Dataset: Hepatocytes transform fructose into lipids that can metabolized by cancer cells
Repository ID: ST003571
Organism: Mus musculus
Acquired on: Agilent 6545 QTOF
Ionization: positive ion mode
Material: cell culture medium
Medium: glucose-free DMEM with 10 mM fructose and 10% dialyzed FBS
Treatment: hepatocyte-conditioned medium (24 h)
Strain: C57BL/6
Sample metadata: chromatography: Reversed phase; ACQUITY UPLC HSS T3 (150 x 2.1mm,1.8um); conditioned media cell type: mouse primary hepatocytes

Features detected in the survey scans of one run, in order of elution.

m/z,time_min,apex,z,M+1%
616.5,4.70,3.4e2,-,-
601.5,4.71,3.2e2,-,-
528.4,4.75,3.0e2,-,-
279.3,4.76,5.2e2,-,-
529.4,4.77,3.4e2,-,-
1496.6,4.77,3.2e2,-,-
390.9,4.80,3.4e2,-,-
996.6,4.82,4.3e2,-,-
513.4,4.83,4.7e2,-,-
588.8,4.83,3.9e2,-,-
1342.7,4.83,3.3e2,-,-
469.4,4.84,3.6e2,-,-
1078.8,4.86,3.4e2,-,-
997.6,4.87,2.6e2,-,-
953.6,4.89,3.5e2,-,-
214.9,4.90,4.0e2,-,-
892.5,4.92,3.9e2,-,-
952.6,4.94,4.8e2,-,-
412.9,4.94,4.6e2,-,-
1496.6,4.95,2.9e2,-,-
572.4,4.95,2.9e2,-,-
908.6,4.96,5.7e2,-,-
390.9,4.96,2.9e2,-,-
501.4,4.97,4.0e2,-,-
484.4,4.98,2.7e2,-,-
638.8,5.00,3.3e2,-,-
909.6,5.00,3.0e2,-,-
588.8,5.01,3.5e2,-,-
704.9,5.01,2.8e2,-,-
284.3,5.02,5.4e2,-,-
672.4,5.02,3.1e2,-,-
257.3,5.05,3.3e2,-,-
321.2,5.05,3.2e2,-,-
440.4,5.05,2.9e2,-,-
1342.7,5.07,3.0e2,-,-
380.3,5.08,5.2e2,-,-
286.3,5.08,5.2e2,-,-
1166.7,5.08,3.8e2,-,-
864.5,5.09,5.5e2,-,-
610.8,5.10,4.0e2,-,-
936.6,5.10,3.5e2,-,-
716.4,5.10,3.3e2,-,-
1496.6,5.10,3.0e2,-,-
1078.8,5.11,3.1e2,-,-
865.5,5.12,3.2e2,-,-
528.4,5.12,2.7e2,-,-
257.3,5.14,5.1e2,-,-
565.4,5.15,3.5e2,-,-
468.4,5.16,3.5e2,-,-
414.3,5.17,4.0e2,-,-
412.9,5.18,3.7e2,-,-
821.5,5.18,2.8e2,-,-
484.4,5.19,3.6e2,-,-
214.9,5.20,3.8e2,-,-
702.5,5.20,3.7e2,-,-
820.5,5.21,5.1e2,-,-
1342.7,5.22,2.6e2,-,-
390.9,5.29,3.2e2,-,-
776.5,5.30,3.7e2,-,-
1276.7,5.30,3.2e2,-,-
658.5,5.32,5.8e2,-,-
610.8,5.32,3.3e2,-,-
515.4,5.33,3.4e2,-,-
434.8,5.35,3.5e2,-,-
672.4,5.35,2.9e2,-,-
1496.6,5.35,2.7e2,-,-
600.5,5.36,4.5e2,-,-
616.5,5.38,3.4e2,-,-
764.8,5.39,3.7e2,-,-
786.8,5.39,3.2e2,-,-
732.4,5.41,3.8e2,-,-
936.6,5.41,3.5e2,-,-
572.4,5.41,3.1e2,-,-
236.9,5.41,2.7e2,-,-
588.8,5.42,3.9e2,-,-
1342.7,5.43,3.0e2,-,-
412.9,5.45,5.3e2,-,-
501.4,5.45,3.6e2,-,-
1166.7,5.50,3.8e2,-,-
512.4,5.52,5.7e2,-,-
610.8,5.54,3.3e2,-,-
1496.6,5.58,3.4e2,-,-
515.4,5.59,4.0e2,-,-
521.3,5.60,3.5e2,-,-
1276.7,5.60,2.8e2,-,-
484.4,5.61,3.5e2,-,-
214.9,5.62,3.3e2,-,-
902.8,5.63,4.0e2,-,-
864.5,5.64,3.0e2,-,-
616.5,5.65,3.1e2,-,-
468.4,5.66,5.5e2,-,-
660.5,5.66,3.2e2,-,-
820.5,5.66,3.0e2,-,-
936.6,5.67,2.6e2,-,-
527.4,5.71,4.2e2,-,-
672.4,5.71,3.3e2,-,-
588.8,5.72,3.3e2,-,-
424.4,5.73,4.7e2,-,-
572.4,5.73,3.0e2,-,-
336.3,5.76,5.5e2,-,-
314.2,5.77,5.7e2,-,-
1342.7,5.77,3.2e2,-,-
286.3,5.79,5.0e2,-,-
892.5,5.80,4.0e2,-,-
390.9,5.80,3.5e2,-,-
462.8,5.80,3.3e2,-,-
528.4,5.81,3.9e2,-,-
257.3,5.82,2.7e2,-,-
512.4,5.85,4.8e2,-,-
820.5,5.85,2.9e2,-,-
484.4,5.86,3.7e2,-,-
864.5,5.87,3.2e2,-,-
1342.7,5.87,3.0e2,-,-
616.5,5.87,2.9e2,-,-
936.6,5.88,3.5e2,-,-
610.8,5.88,3.1e2,-,-
483.4,5.89,3.6e2,-,-
257.3,5.93,3.6e2,-,-
908.6,5.93,3.0e2,-,-
377.3,5.94,4.3e2,-,-
468.4,5.95,4.0e2,-,-
902.8,5.95,3.6e2,-,-
390.9,5.96,3.6e2,-,-
338.4,6.00,3.7e2,-,-
329.4,6.02,3.7e2,-,-
616.5,6.02,2.5e2,-,-
214.9,6.03,3.4e2,-,-
264.9,6.04,3.6e2,-,-
528.4,6.04,2.7e2,-,-
704.9,6.04,2.6e2,-,-
424.4,6.06,5.4e2,-,-
440.4,6.07,2.5e2,-,-
434.8,6.09,2.8e2,-,-
425.2,6.11,2.7e2,-,-
390.9,6.14,3.6e2,-,-
526.4,6.14,3.4e2,-,-
214.9,6.18,3.9e2,-,-
515.4,6.20,4.2e2,-,-
337.3,6.21,4.4e2,-,-
333.3,6.22,3.3e2,-,-
864.5,6.23,3.7e2,-,-
264.9,6.23,3.4e2,-,-
610.8,6.24,3.8e2,-,-
515.4,6.24,3.1e2,-,-
616.5,6.24,2.4e2,-,-
298.3,6.25,3.5e2,-,-
565.4,6.25,3.3e2,-,-
528.4,6.26,4.3e2,-,-
936.6,6.27,2.9e2,-,-
484.4,6.29,4.1e2,-,-
319.3,6.31,3.2e2,-,-
358.4,6.34,3.1e2,-,-
658.5,6.35,3.9e2,-,-
321.2,6.35,3.7e2,-,-
489.2,6.36,4.6e2,-,-
864.5,6.36,3.5e2,-,-
506.2,6.36,3.3e2,-,-
952.6,6.39,3.3e2,-,-
430.4,6.39,4.5e2,-,-
908.6,6.40,3.7e2,-,-
786.8,6.40,2.7e2,-,-
591.3,6.41,3.8e2,-,-
1012.7,6.43,3.1e2,-,-
614.5,6.44,5.6e2,-,-
572.4,6.45,4.3e2,-,-
1342.7,6.45,3.2e2,-,-
632.8,6.45,2.5e2,-,-
501.4,6.46,3.3e2,-,-
515.4,6.47,2.9e2,-,-
634.5,6.47,2.6e2,-,-
588.8,6.48,3.7e2,-,-
257.3,6.50,4.2e2,-,-
434.8,6.50,4.1e2,-,-
236.9,6.51,3.5e2,-,-
521.3,6.51,3.4e2,-,-
453.4,6.51,3.0e2,-,-
672.4,6.53,3.0e2,-,-
500.4,6.53,3.5e2,-,-
486.3,6.54,3.7e2,-,-
952.6,6.56,3.3e2,-,-
722.5,6.56,3.0e2,-,-
804.5,6.57,5.2e2,-,-
543.3,6.58,2.5e2,-,-
616.5,6.58,3.7e2,-,-
936.6,6.58,2.4e2,-,-
390.9,6.59,4.0e2,-,-
678.5,6.61,3.0e2,-,-
672.4,6.63,2.8e2,-,-
660.6,6.63,2.5e2,-,-
440.4,6.66,2.6e2,-,-
572.4,6.68,3.8e2,-,-
543.3,6.68,2.5e2,-,-
610.8,6.68,4.0e2,-,-
776.5,6.68,3.3e2,-,-
588.8,6.69,3.3e2,-,-
456.8,6.72,3.1e2,-,-
293.3,6.73,5.3e2,-,-
483.4,6.75,2.7e2,-,-
573.9,6.76,3.0e2,-,-
515.4,6.77,3.4e2,-,-
